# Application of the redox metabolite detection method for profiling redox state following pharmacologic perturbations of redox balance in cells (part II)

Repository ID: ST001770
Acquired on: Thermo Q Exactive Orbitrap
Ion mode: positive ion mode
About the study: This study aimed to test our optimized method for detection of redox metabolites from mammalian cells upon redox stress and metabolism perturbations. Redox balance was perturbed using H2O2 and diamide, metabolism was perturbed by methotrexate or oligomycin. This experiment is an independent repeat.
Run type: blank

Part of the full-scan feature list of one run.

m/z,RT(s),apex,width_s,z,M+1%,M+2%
144.982,10,2.5e6,63,-,-,-
146.980,10,1.1e6,59,-,-,-
233.915,11,1.6e5,45,-,-,-
186.009,11,1.1e5,31,-,-,-
415.042,13,1.2e5,61,-,-,-
121.966,13,8.7e4,25,-,-,-
796.541,14,1.6e5,46,-,-,-
389.112,14,1.5e5,25,-,-,-
571.461,14,1.5e5,15,-,-,-
420.368,14,1.4e5,27,-,-,-
305.303,14,1.4e5,19,-,-,-
688.520,14,1.4e5,27,-,-,-
500.307,14,1.3e5,42,-,-,-
556.458,14,1.3e5,39,-,-,-
460.294,14,1.3e5,21,-,-,-
340.394,14,1.3e5,46,-,-,-
377.326,14,1.2e5,15,-,-,-
462.291,14,1.2e5,33,-,-,-
284.178,14,1.2e5,39,-,-,-
445.335,14,1.2e5,22,-,-,-
471.105,14,1.2e5,94,-,-,-
546.400,14,1.2e5,21,-,-,-
374.341,14,1.2e5,19,-,-,-
157.170,14,1.1e5,39,-,-,-
590.426,14,1.1e5,7,-,-,-
292.284,14,1.0e5,21,-,-,-
346.233,14,1.0e5,31,-,-,-
287.269,14,1.0e5,24,-,-,-
275.258,14,9.7e4,42,-,-,-
722.505,14,9.3e4,24,-,-,-
240.180,14,9.3e4,9,-,-,-
115.087,14,9.0e4,12,-,-,-
198.185,14,8.2e4,76,-,-,-
128.082,17,9.9e4,36,-,-,-
173.081,17,9.1e4,9,-,-,-
469.393,19,1.2e5,34,-,-,-
227.128,20,9.8e4,57,-,-,-
395.356,20,9.8e4,28,-,-,-
288.290,22,1.4e5,28,-,-,-
334.339,22,1.2e5,36,-,-,-
